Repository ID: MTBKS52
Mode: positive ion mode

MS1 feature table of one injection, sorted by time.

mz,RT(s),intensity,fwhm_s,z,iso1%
682.632,893,1.1e1,5,-,-
582.595,894,2.9e1,5,-,-
540.530,894,2.9e1,6,-,-
495.476,894,1.7e1,6,-,-
591.551,894,1.5e1,3,-,-
633.407,894,1.3e1,5,-,-
284.910,894,3.8e1,9,-,-
590.562,894,3.4e1,10,-,-
157.085,894,3.0e1,4,-,-
652.636,894,1.5e1,5,-,-
536.515,895,4.6e1,12,-,-
144.977,895,3.6e1,5,-,-
618.587,895,3.0e1,8,-,-
498.491,895,3.0e1,4,-,-
554.556,895,2.8e1,4,-,-
507.265,895,2.8e1,7,-,-
313.259,895,2.0e1,4,-,-
478.431,895,1.9e1,4,-,-
658.628,895,1.6e1,5,-,-
178.988,895,1.5e1,9,-,-
479.438,895,1.2e1,7,-,-
480.450,896,3.4e1,5,-,-
513.520,896,1.8e1,5,-,-
537.191,896,1.4e1,5,-,-
578.555,896,5.2e1,9,-,-
482.468,896,4.2e1,14,-,-
606.595,896,3.8e1,4,-,-
506.248,896,3.3e1,18,-,-
484.478,896,3.1e1,14,-,-
511.506,896,2.1e1,9,-,-
523.497,896,2.0e1,6,-,-
664.662,896,1.8e1,6,-,-
493.439,896,1.7e1,3,-,-
167.984,896,1.1e1,5,-,-
646.630,897,2.8e1,10,-,-
552.543,897,4.6e1,5,-,-
594.590,897,3.9e1,7,-,-
145.952,897,3.9e1,6,-,-
596.601,897,3.5e1,4,-,-
492.450,897,3.1e1,11,-,-
518.470,897,2.5e1,3,-,-
589.529,897,1.5e1,6,-,-
622.606,898,3.3e1,8,-,-
527.228,898,2.7e1,6,-,-
577.540,898,2.2e1,3,-,-
530.469,898,1.9e1,4,-,-
114.015,898,1.8e1,5,-,-
158.964,898,1.6e1,2,-,-
476.415,898,1.4e1,4,-,-
562.521,898,3.6e1,10,-,-
313.904,898,2.6e1,5,-,-
660.628,898,2.5e1,14,-,-
156.988,898,1.7e1,4,-,-
539.179,899,3.8e1,5,-,-
610.615,899,3.4e1,7,-,-
100.958,899,1.6e1,7,-,-
481.454,899,1.5e1,4,-,-
302.894,899,1.2e1,4,-,-
560.508,899,4.3e1,16,-,-
578.550,899,3.9e1,4,-,-
468.450,899,3.6e1,13,-,-
478.424,899,2.6e1,4,-,-
154.971,899,2.3e1,4,-,-
637.643,899,1.9e1,4,-,-
605.578,899,1.9e1,3,-,-
578.171,899,1.1e1,4,-,-
522.498,900,5.4e1,12,-,-
582.588,900,3.3e1,6,-,-
568.579,900,3.1e1,6,-,-
618.597,900,3.0e1,3,-,-
533.487,900,2.1e1,4,-,-
666.690,900,1.2e1,9,-,-
109.517,900,1.1e1,7,-,-
285.913,900,1.1e1,5,-,-
634.612,900,4.3e1,9,-,-
526.529,900,3.4e1,6,-,-
616.567,900,3.0e1,5,-,-
638.646,900,2.3e1,5,-,-
480.463,901,3.1e1,4,-,-
464.422,901,1.3e1,5,-,-
165.986,901,4.7e1,10,-,-
453.783,901,3.4e1,4,-,-
112.961,901,1.6e1,5,-,-
519.464,901,1.4e1,4,-,-
113.515,901,1.3e1,5,-,-
603.553,901,1.3e1,2,-,-
520.484,902,5.2e1,10,-,-
510.491,902,5.0e1,6,-,-
580.581,902,4.9e1,6,-,-
592.574,902,4.7e1,10,-,-
480.454,902,4.4e1,5,-,-
608.604,902,3.8e1,4,-,-
630.584,902,3.0e1,5,-,-
438.402,902,1.3e1,5,-,-
550.523,902,5.8e1,3,-,-
588.540,902,3.5e1,15,-,-
143.070,902,2.6e1,11,-,-
603.403,902,2.2e1,3,-,-
256.906,902,1.9e1,5,-,-
105.956,902,1.1e1,4,-,-
494.462,903,5.0e1,14,-,-
566.561,903,4.9e1,15,1,50
554.559,903,3.4e1,5,-,-
672.636,903,2.8e1,7,-,-
537.509,903,2.7e1,5,-,-
829.494,903,2.4e1,6,-,-
541.540,903,2.2e1,6,-,-
493.455,903,1.8e1,5,-,-
665.650,903,1.3e1,4,-,-
522.489,903,6.3e1,3,-,-
142.991,903,4.5e1,15,-,-
561.516,903,2.4e1,7,-,-
448.245,903,1.5e1,4,-,-
639.099,903,1.4e1,3,-,-
354.938,903,1.3e1,4,-,-
518.474,904,3.4e1,3,-,-
586.532,904,2.5e1,7,-,-
539.533,904,2.4e1,7,-,-
565.542,904,2.3e1,6,-,-
674.647,904,1.8e1,5,-,-
154.966,904,1.7e1,5,-,-
594.592,904,4.0e1,4,-,-
658.618,904,3.1e1,5,-,-
286.901,904,2.6e1,4,-,-
556.468,904,1.7e1,5,-,-
496.483,905,4.4e1,10,-,-
622.626,905,3.7e1,4,-,-
644.608,905,3.3e1,9,-,-
284.906,905,3.0e1,6,-,-
616.580,905,3.0e1,6,-,-
690.656,905,1.7e1,5,-,-
541.184,905,1.5e1,4,-,-
282.278,905,1.3e1,5,-,-
608.607,905,4.9e1,3,-,-
646.624,905,3.5e1,9,-,-
539.193,905,2.9e1,3,-,-
638.658,905,2.4e1,4,-,-
559.371,905,2.2e1,4,-,-
625.622,905,2.1e1,4,-,-
607.593,905,2.1e1,6,-,-
101.963,905,2.0e1,5,-,-
313.276,905,1.3e1,5,-,-
428.418,905,1.1e1,6,-,-
538.532,906,6.5e1,4,-,-
582.580,906,4.5e1,4,-,-
142.987,906,3.9e1,5,-,-
563.540,906,2.9e1,5,-,-
117.959,906,2.9e1,11,-,-
600.535,906,2.5e1,8,-,-
577.530,906,2.3e1,5,-,-
555.572,906,2.2e1,10,-,-
500.506,906,1.8e1,4,-,-
153.954,906,1.3e1,6,-,-
546.494,906,4.3e1,4,-,-
113.964,906,3.9e1,18,-,-
620.601,906,3.7e1,8,-,-
480.447,906,3.3e1,4,-,-
311.258,906,2.5e1,6,-,-
513.525,906,2.2e1,7,-,-
178.986,906,1.4e1,4,-,-
508.482,907,6.5e1,21,-,-
498.500,907,4.3e1,11,-,-
532.474,907,4.3e1,3,-,-
157.085,907,3.7e1,5,-,-
518.464,907,3.1e1,2,-,-
495.454,907,2.1e1,6,-,-
554.415,907,2.1e1,7,-,-
101.008,907,4.5e1,32,-,-
526.521,907,4.4e1,9,-,-
492.455,907,3.1e1,5,-,-
609.610,907,2.6e1,11,-,-
494.805,907,2.1e1,6,-,-
224.988,907,2.1e1,6,-,-
589.558,907,1.8e1,4,-,-
663.636,907,1.5e1,6,-,-
698.655,907,1.4e1,7,-,-
568.562,908,5.2e1,5,-,-
624.613,908,3.7e1,11,-,-
582.587,908,3.5e1,4,-,-
510.498,908,5.5e1,9,-,-
564.536,908,5.5e1,11,-,-
165.991,908,5.0e1,11,-,-
114.013,908,3.3e1,10,-,-
559.379,908,3.0e1,5,-,-
593.578,908,2.4e1,6,-,-
614.569,908,1.6e1,6,-,-
109.516,908,1.1e1,6,-,-
682.632,908,1.1e1,3,-,-
535.492,909,2.7e1,7,-,-
137.965,909,2.5e1,9,-,-
156.989,909,2.5e1,3,-,-
167.986,909,2.0e1,4,-,-
629.541,909,1.3e1,4,-,-
482.468,909,4.6e1,4,-,-
532.477,909,4.1e1,3,-,-
140.954,909,2.0e1,4,-,-
502.424,909,1.7e1,8,-,-
510.492,910,6.7e1,4,-,-
138.976,910,4.9e1,17,-,-
284.911,910,3.1e1,7,-,-
